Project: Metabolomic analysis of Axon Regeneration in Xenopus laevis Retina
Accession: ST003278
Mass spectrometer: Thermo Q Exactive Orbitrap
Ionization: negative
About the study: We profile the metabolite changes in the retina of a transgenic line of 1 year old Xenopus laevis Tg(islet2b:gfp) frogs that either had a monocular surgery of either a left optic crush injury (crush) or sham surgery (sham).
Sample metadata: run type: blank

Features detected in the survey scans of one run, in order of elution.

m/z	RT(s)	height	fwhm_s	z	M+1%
132.953	611	7.8e2	8	-	-
217.962	611	7.1e2	8	-	-
197.963	611	7.0e2	8	-	-
214.134	611	6.3e2	19	-	-
205.839	611	5.7e2	8	-	-
186.103	611	4.5e2	8	-	-
188.971	614	1.3e4	11	-	-
242.943	614	7.6e3	11	-	-
128.958	614	5.2e3	13	-	-
140.985	614	3.6e3	6	-	-
84.950	614	3.0e3	6	-	-
202.987	614	2.9e3	8	-	-
173.090	614	2.1e3	11	-	-
194.915	614	1.6e3	8	-	-
232.914	614	1.6e3	8	-	-
178.942	614	1.5e3	8	-	-
334.902	614	1.5e3	8	-	-
209.068	614	1.5e3	14	-	-
298.943	614	1.2e3	27	-	-
218.963	614	1.1e3	8	-	-
164.956	614	1.1e3	8	-	-
169.873	614	9.6e2	8	-	-
789.459	614	8.9e2	22	-	-
265.148	614	8.5e2	8	-	-
118.930	614	7.0e2	8	-	-
168.875	614	6.8e2	8	-	-
142.896	614	4.8e2	8	-	-
164.835	616	1.7e4	6	-	-
134.864	616	1.2e4	6	-	-
164.926	616	5.1e3	11	-	-
262.976	616	3.8e3	13	-	-
398.951	616	1.3e3	27	-	-
87.718	617	1.0e3	17	-	-
91.876	617	4.0e2	14	-	-
132.867	622	2.0e4	5	-	-
180.972	622	2.0e4	5	-	-
188.971	622	1.6e4	5	-	-
127.000	622	1.3e4	5	-	-
134.864	622	1.2e4	6	-	-
204.943	622	1.1e4	5	-	-
208.064	622	8.2e3	8	-	-
248.960	622	7.8e3	8	-	-
242.943	622	6.7e3	6	-	-
256.959	622	4.9e3	19	-	-
128.958	622	4.5e3	5	-	-
421.227	622	4.5e3	6	-	-
82.953	622	3.7e3	8	-	-
129.975	622	3.7e3	5	-	-
194.988	622	3.3e3	8	-	-
262.976	622	2.9e3	6	-	-
316.948	624	2.7e3	22	-	-
87.717	624	6.9e2	30	-	-
191.946	624	5.8e2	9	-	-
87.713	624	5.2e2	50	-	-
87.720	625	8.6e2	17	-	-
87.720	625	8.1e2	11	-	-
94.023	628	2.8e2	8	-	-
132.867	630	2.0e4	6	-	-
188.971	630	1.6e4	6	-	-
190.928	630	1.3e4	9	-	-
119.034	630	1.1e4	5	-	-
134.864	630	1.1e4	6	-	-
127.000	630	1.0e4	6	-	-
136.862	630	5.2e3	6	-	-
128.958	630	3.6e3	6	-	-
256.959	630	3.6e3	8	-	-
146.938	630	2.7e3	11	-	-
158.990	630	1.5e3	16	-	-
154.897	630	7.8e2	13	-	-
80.974	631	5.9e3	5	-	-
92.006	631	1.9e3	6	-	-
87.710	635	5.2e2	8	-	-
132.867	641	1.7e4	6	-	-
174.955	641	1.4e4	6	-	-
172.087	641	1.1e4	6	-	-
119.034	641	1.0e4	6	-	-
134.864	641	8.4e3	6	-	-
127.000	641	7.5e3	6	-	-
134.865	641	7.0e3	6	-	-
208.064	641	5.4e3	6	-	-
248.960	641	5.3e3	6	-	-
136.862	641	4.2e3	6	-	-
87.716	641	6.6e2	13	-	-
87.717	641	4.2e2	20	-	-
789.432	644	9.5e2	13	-	-
132.867	649	1.5e4	5	-	-
172.087	649	1.4e4	5	-	-
208.064	649	6.4e3	6	-	-
421.227	649	3.0e3	13	-	-
235.083	649	2.1e3	5	-	-
789.416	650	9.5e2	17	-	-
172.087	655	2.0e4	9	-	-
119.034	655	1.8e4	6	-	-
127.000	655	1.3e4	8	-	-
188.971	655	1.3e4	11	-	-
136.862	655	8.8e3	8	-	-
421.227	655	7.6e3	11	-	-
218.959	655	6.6e3	14	-	-
146.938	655	6.2e3	9	-	-
128.958	655	5.7e3	9	-	-
189.931	655	5.4e3	17	-	-
126.880	655	5.2e3	9	-	-
129.975	655	3.4e3	9	-	-
203.947	655	3.4e3	14	-	-
316.948	655	2.8e3	9	-	-
298.943	655	2.6e3	9	-	-
262.976	655	2.3e3	12	-	-
325.184	655	1.9e3	14	-	-
208.934	655	1.3e3	9	-	-
196.946	655	9.2e2	11	-	-
208.064	656	6.8e3	9	-	-
180.972	658	1.6e4	8	-	-
80.974	658	1.4e4	8	-	-
248.960	658	5.9e3	9	-	-
102.956	658	4.2e3	9	-	-
210.061	658	2.9e3	12	-	-
136.861	658	2.6e3	15	-	-
87.709	658	5.3e2	34	-	-
789.400	658	5.1e2	18	-	-
157.871	658	3.9e2	9	-	-
789.376	662	5.8e2	9	-	-
172.087	664	9.7e3	6	-	-
87.709	664	6.8e2	20	-	-
87.706	667	3.7e2	11	-	-
102.956	670	5.7e3	6	-	-
158.990	670	1.5e3	17	-	-
127.000	672	1.6e4	6	-	-
188.971	672	1.5e4	5	-	-
258.916	672	7.3e3	11	-	-
248.960	672	6.9e3	6	-	-
186.883	672	5.5e3	11	-	-
128.958	672	5.3e3	14	-	-
203.947	672	4.1e3	11	-	-
170.943	672	3.8e3	13	-	-
182.896	672	3.7e3	11	-	-
128.877	672	3.3e3	11	-	-
178.942	672	2.4e3	14	-	-
316.948	672	2.4e3	16	-	-
166.923	672	2.0e3	11	-	-
330.964	672	1.8e3	16	-	-
286.947	672	1.7e3	11	-	-
119.946	672	1.7e3	16	-	-
334.902	672	1.6e3	14	-	-
168.875	672	1.6e3	11	-	-
210.931	672	1.2e3	14	-	-
326.904	672	1.2e3	11	-	-
114.989	672	1.1e3	14	-	-
310.931	672	1.1e3	11	-	-
172.829	672	8.5e2	14	-	-
191.929	672	6.4e2	14	-	-
157.871	673	8.9e2	11	-	-
87.713	673	7.2e2	30	-	-
87.711	673	7.1e2	30	-	-
789.397	673	7.0e2	14	-	-
92.006	676	1.3e4	13	-	-
102.956	676	9.8e3	5	-	-
158.846	676	8.6e3	14	-	-
272.932	676	3.9e3	11	-	-
202.987	676	3.8e3	14	-	-
187.860	676	2.9e3	13	-	-
129.975	676	2.7e3	11	-	-
218.093	676	2.0e3	11	-	-
84.950	676	1.8e3	6	-	-
141.016	676	1.5e3	11	-	-
202.948	676	1.5e3	11	-	-
168.835	676	1.4e3	13	-	-
130.956	676	1.4e3	13	-	-
238.932	676	1.3e3	14	-	-
270.975	676	1.2e3	8	-	-
220.960	676	1.2e3	11	-	-
137.008	676	1.1e3	14	-	-
218.963	676	9.7e2	14	-	-
196.946	676	8.7e2	19	-	-
142.896	676	6.2e2	11	-	-
127.000	678	1.4e4	5	-	-
172.867	678	1.3e4	13	-	-
180.972	678	1.1e4	5	-	-
136.862	678	1.0e4	13	-	-
421.227	678	5.7e3	11	-	-
248.960	678	5.2e3	5	-	-
194.988	678	3.5e3	13	-	-
262.976	678	3.1e3	5	-	-
235.083	678	2.8e3	13	-	-
155.873	684	3.1e3	17	-	-
174.955	687	1.4e4	5	-	-
127.000	687	1.3e4	5	-	-
180.972	687	1.3e4	5	-	-
158.846	687	6.5e3	5	-	-
248.960	687	5.8e3	6	-	-
194.988	687	4.0e3	5	-	-
262.976	687	3.8e3	5	-	-
102.955	687	2.4e3	5	-	-
187.860	687	2.0e3	11	-	-
138.859	687	1.8e3	27	-	-
159.868	687	6.9e2	22	-	-
82.953	689	1.2e4	8	-	-
188.971	689	6.7e3	5	-	-
105.959	689	6.4e3	28	-	-
94.989	689	6.3e3	9	-	-
421.227	689	2.7e3	5	-	-
104.953	689	2.5e3	5	-	-
173.090	689	2.1e3	9	-	-
286.081	690	2.2e3	14	-	-
119.034	695	2.0e4	6	-	-
161.841	695	2.0e4	6	-	-
170.870	695	1.9e4	11	-	-
204.944	695	1.7e4	11	-	-
188.971	695	1.5e4	6	-	-
163.839	695	1.5e4	8	-	-
166.832	695	1.5e4	6	-	-
159.844	695	1.4e4	6	-	-
172.867	695	1.3e4	11	-	-
136.861	695	1.1e4	6	-	-
248.960	695	1.0e4	6	-	-
180.899	695	1.0e4	11	-	-
184.886	695	9.4e3	11	-	-
128.958	695	9.2e3	6	-	-
189.857	695	9.2e3	8	-	-
170.832	695	8.9e3	8	-	-
210.931	695	7.9e3	8	-	-
170.943	695	7.3e3	6	-	-
158.978	695	6.9e3	8	-	-
194.988	695	6.6e3	6	-	-
186.883	695	6.4e3	11	-	-
157.872	695	6.1e3	6	-	-
194.915	695	6.0e3	11	-	-
189.931	695	5.7e3	10	-	-
242.943	695	5.5e3	8	-	-
262.976	695	5.4e3	6	-	-
203.947	695	5.2e3	8	-	-
172.829	695	5.0e3	10	-	-
130.956	695	5.0e3	8	-	-
168.835	695	5.0e3	8	-	-
421.227	695	4.8e3	6	-	-
172.993	695	4.7e3	10	-	-
119.946	695	4.6e3	6	-	-
258.916	695	4.6e3	11	-	-
202.987	695	4.5e3	10	-	-
178.942	695	4.4e3	10	-	-
256.959	695	4.2e3	8	-	-
238.931	695	3.9e3	6	-	-
212.979	695	3.4e3	11	-	-
182.896	695	3.3e3	13	-	-
179.902	695	2.9e3	10	-	-
169.873	695	2.6e3	11	-	-
135.970	695	2.5e3	10	-	-
142.974	695	2.5e3	14	-	-
116.971	695	2.4e3	13	-	-
146.965	695	2.4e3	10	-	-
148.006	695	2.3e3	10	-	-
141.016	695	2.2e3	8	-	-
305.963	695	2.0e3	6	-	-
232.914	695	1.9e3	11	-	-
298.943	695	1.6e3	11	-	-
257.919	695	1.5e3	8	-	-
162.912	695	1.4e3	13	-	-
200.119	695	1.3e3	11	-	-
789.432	695	1.2e3	8	-	-
178.815	695	1.1e3	8	-	-
386.075	695	9.1e2	43	-	-
279.056	695	5.4e2	9	-	-
82.971	697	5.3e3	9	-	-
162.981	697	2.3e3	8	-	-
87.718	697	9.7e2	13	-	-
190.928	700	4.1e3	6	-	-
87.715	702	8.7e2	14	-	-
118.003	703	6.2e2	21	-	-
193.815	705	2.5e3	6	-	-
90.999	707	1.8e3	16	-	-
187.860	708	1.6e4	5	-	-
107.993	708	4.7e3	6	-	-
162.834	708	1.8e3	24	-	-
189.857	710	1.9e4	6	-	-
180.972	710	1.8e4	12	1	3
166.832	710	1.7e4	12	-	-
174.955	710	1.3e4	12	-	-
163.839	710	1.2e4	12	-	-
92.927	710	1.2e4	8	-	-
94.989	710	1.1e4	8	-	-
128.958	710	1.1e4	12	-	-
188.971	710	9.4e3	10	-	-
186.883	710	7.9e3	10	-	-
94.924	710	7.6e3	8	-	-
158.978	710	5.1e3	12	-	-
140.985	710	4.6e3	13	-	-
208.934	710	4.0e3	12	-	-
164.926	710	3.8e3	12	-	-
159.844	710	3.5e3	12	-	-
421.227	710	3.4e3	12	-	-
172.993	710	3.3e3	12	-	-
160.838	710	3.3e3	28	-	-
96.959	710	2.9e3	8	-	-
202.987	710	2.8e3	10	-	-
170.832	710	2.7e3	26	-	-
179.902	710	2.5e3	13	-	-
242.943	710	2.4e3	13	-	-
141.016	710	2.3e3	15	-	-
75.007	710	2.2e3	10	-	-
238.931	710	2.2e3	13	-	-
116.971	710	2.1e3	16	-	-
88.003	710	2.1e3	10	-	-
160.914	710	2.1e3	6	-	-
178.942	710	2.0e3	16	-	-
305.963	710	1.9e3	12	-	-
169.873	710	1.8e3	15	-	-
118.930	710	1.7e3	12	-	-
130.956	710	1.6e3	10	-	-
193.918	710	1.5e3	15	-	-
120.037	710	1.5e3	10	-	-
172.829	710	1.3e3	15	-	-
334.902	710	1.3e3	8	-	-
325.184	710	1.2e3	10	-	-
159.868	710	1.2e3	11	-	-
162.912	710	1.2e3	13	-	-
226.966	710	1.2e3	8	-	-
217.962	710	1.1e3	13	-	-
152.883	710	9.8e2	12	-	-
249.099	710	9.3e2	43	-	-
164.838	710	9.1e2	10	-	-
185.886	710	8.5e2	8	-	-
264.900	710	7.4e2	13	-	-
87.713	710	7.3e2	11	-	-
271.935	710	6.4e2	8	-	-
205.841	711	4.6e2	13	-	-
91.004	713	6.4e3	10	-	-
91.001	713	5.3e3	23	-	-
286.947	713	1.9e3	18	-	-
202.948	713	1.8e3	16	-	-
172.940	713	1.6e3	12	-	-
178.904	713	1.3e3	13	-	-
148.949	713	1.2e3	13	-	-
181.899	713	1.2e3	10	-	-
257.919	713	1.1e3	10	-	-
142.981	713	1.0e3	8	-	-
250.884	713	9.0e2	30	-	-
182.890	713	8.6e2	13	-	-
247.890	713	7.4e2	16	-	-
306.919	713	7.2e2	16	-	-
172.869	713	6.9e2	18	-	-
240.981	713	6.3e2	16	-	-
172.867	715	1.6e4	12	-	-
180.899	715	1.4e4	12	-	-
184.886	715	1.2e4	10	-	-
194.915	715	8.0e3	15	-	-
262.976	715	4.9e3	13	-	-
258.916	715	4.5e3	19	-	-
203.947	715	3.5e3	16	-	-
272.932	715	3.4e3	16	-	-
135.970	715	3.3e3	13	-	-
248.887	715	3.0e3	26	-	-
185.865	715	2.9e3	12	-	-
119.946	715	2.8e3	13	-	-
174.864	715	2.7e3	26	-	-
330.964	715	2.0e3	15	-	-
171.870	715	1.4e3	18	-	-
168.988	715	1.2e3	13	-	-
307.961	715	1.1e3	13	-	-
121.943	715	1.1e3	13	-	-
324.873	715	7.6e2	8	-	-
240.929	715	7.5e2	13	-	-
152.938	715	6.5e2	10	-	-
309.958	715	6.1e2	38	-	-
182.022	715	5.8e2	15	-	-
116.927	715	5.1e2	10	-	-
201.801	717	1.3e4	21	-	-
257.819	717	1.0e4	13	-	-
255.822	717	9.7e3	12	-	-
157.872	717	7.0e3	15	-	-
193.815	717	6.3e3	19	-	-
126.880	717	5.2e3	24	-	-
138.859	717	4.5e3	10	-	-
259.816	717	3.7e3	19	-	-
128.877	717	3.0e3	13	-	-
136.909	717	2.7e3	13	-	-
159.878	717	2.2e3	11	-	-
140.912	717	1.9e3	27	-	-
188.897	717	1.8e3	15	-	-
161.875	717	1.5e3	15	-	-
177.844	717	1.4e3	15	-	-
150.924	717	1.4e3	19	-	-
187.862	717	1.3e3	16	-	-
87.714	717	9.5e2	58	-	-
253.827	717	7.7e2	15	-	-
156.056	717	6.7e2	18	-	-
789.413	717	6.1e2	10	-	-
87.712	718	8.0e2	56	-	-
82.971	720	5.5e3	12	-	-
144.991	721	1.8e3	18	-	-
173.091	723	1.8e4	6	-	-
190.928	723	1.4e4	5	1	5
157.870	723	4.2e3	15	-	-
135.970	723	3.5e3	11	-	-
128.932	723	1.8e3	14	-	-
244.985	724	3.4e3	66	-	-
178.977	724	2.0e3	16	-	-
68.994	724	1.8e3	24	-	-
91.876	724	8.0e2	48	-	-
82.971	726	1.7e4	8	-	-
96.986	726	2.9e3	13	-	-
94.924	726	2.3e3	8	-	-
